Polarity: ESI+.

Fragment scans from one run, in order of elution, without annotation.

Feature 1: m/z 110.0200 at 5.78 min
87.0042 999
96.0094 124
77.9989 57
88.0042 45
86.0065 36
97.0096 33
72.9374 27
79.0181 22
90.9477 22
88.0232 19
56.9653 17

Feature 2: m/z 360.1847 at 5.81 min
319.1581 999
301.1468 355
337.1687 333
320.1616 72
56.9652 50
342.1756 24
184.0405 23
93.0703 21
202.0514 18
302.1513 18
301.1785 17
338.1730 16
316.7565 14
278.2907 13
231.1460 12
91.0547 12
69.9737 11
172.8712 11
55.9166 10

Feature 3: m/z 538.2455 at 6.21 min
449.1978 999
492.2408 505
172.9528 242
228.9790 225
210.9679 202
154.9417 124
197.9841 119
450.2022 118
467.2075 117
393.1723 103
190.9627 85
431.1857 45
436.2173 41
215.9953 36
272.0213 29
493.2479 27
104.1070 23
388.8572 22
536.0132 22
136.9317 21
59.8988 16

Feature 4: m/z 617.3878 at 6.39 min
617.3901 999
277.0886 518
525.3396 235
146.9822 85
367.1959 74
493.1189 70
371.2645 50
85.9761 47
83.9660 47
69.0296 43

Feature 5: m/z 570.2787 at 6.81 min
465.2358 999
483.2464 537
124.9375 207
466.2379 95
570.2786 72
142.9484 53
484.2499 50
234.9959 35
198.9735 12
288.9241 11

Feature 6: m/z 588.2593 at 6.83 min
527.2068 999
468.2149 155
528.2091 136
542.2548 62
250.9593 57
275.9937 41
176.9237 38
403.3729 37
247.9605 36
215.8788 33
310.9459 31
213.9698 28
203.8410 28
61.9745 24

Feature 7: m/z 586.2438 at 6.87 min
499.2112 999
250.9605 337
176.9241 151
586.2413 129
232.9506 112
194.9339 95
401.9143 68
449.8346 67
371.2789 66
62.9850 61
395.6731 61
149.9605 58

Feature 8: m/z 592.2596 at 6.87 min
505.2272 999
198.9742 611
592.2637 467
104.1068 426
220.9568 356
164.9305 331
465.2351 320
62.9821 93
124.9372 71
238.9671 67

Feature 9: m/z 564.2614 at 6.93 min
477.2292 999
534.2534 469
172.9525 323
104.1070 255
228.9783 206
210.9687 132
478.2335 107
154.9412 84
535.0301 81
554.3057 67
209.2367 66
68.9334 52
51.0377 44

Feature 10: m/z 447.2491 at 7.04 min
447.2494 999
426.3192 652
426.8196 556
134.9818 367
90.9770 237
264.2690 235
313.2723 221
417.3145 218
417.8120 125
198.9673 118
216.9791 94
427.3249 80
184.0740 79
86.0965 73
166.0854 61
98.0994 61

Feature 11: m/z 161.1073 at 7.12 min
161.1071 999
120.0561 106
127.9308 90
84.0441 84
116.9724 83
104.9651 83
145.1799 81
64.8908 77
70.0065 77
80.9116 75

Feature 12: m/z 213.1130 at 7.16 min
213.1140 999
88.0758 406
149.9408 211
88.9528 107
82.9452 106

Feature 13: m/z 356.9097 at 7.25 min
90.9767 999
220.9350 614
288.9222 238
158.9644 30
103.8671 17
259.1474 15

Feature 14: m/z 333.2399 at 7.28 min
333.2402 999
129.9880 117
135.0031 57
149.0596 50
246.8589 39
90.9767 33
310.2321 27
312.0659 27
115.8493 24
71.0859 24
201.1458 24
60.0178 22
60.8996 20
51.9887 19

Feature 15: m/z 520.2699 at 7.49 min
105.0700 999
119.0492 137
90.9766 112
184.0738 51
249.1118 51
323.1945 50
270.8380 32
478.7684 32
111.0438 31
301.3433 30
68.9962 28

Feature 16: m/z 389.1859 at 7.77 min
184.8889 999
252.8763 263
90.9767 135
109.0774 65

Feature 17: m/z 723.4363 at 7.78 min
184.0735 999
373.2112 360
185.0773 228
86.0964 95
125.0003 37
186.0773 30
374.2165 28
514.3788 24
68.8844 18

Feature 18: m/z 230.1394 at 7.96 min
230.1403 999
184.8890 609
148.0872 222
165.9630 200
121.9732 187
189.1138 58
120.9648 45
188.9801 43
68.9965 35

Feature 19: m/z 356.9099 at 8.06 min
90.9767 999
220.9345 615
288.9215 197
84.9058 35
57.8977 35

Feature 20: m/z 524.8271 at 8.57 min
184.8889 999
252.8767 522
320.8646 306
388.8505 78
313.1472 78
61.9379 55

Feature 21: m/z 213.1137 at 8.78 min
213.1136 999
88.0760 136
148.9438 33
76.9183 29
82.9027 24

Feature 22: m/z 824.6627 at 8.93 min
184.0735 999
86.0966 321
146.9818 259
124.9999 46
305.9796 46
185.0770 27
104.1073 25
87.0999 17
95.0855 15
398.7872 13
311.2799 12
641.5932 12
71.0858 12
60.0812 11
174.1983 11
234.2977 10

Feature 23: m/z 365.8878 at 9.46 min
129.9876 999
62.9822 249
90.9768 187
184.8890 72
123.9560 51
88.0802 47
328.1226 45
153.8076 43
54.0189 41
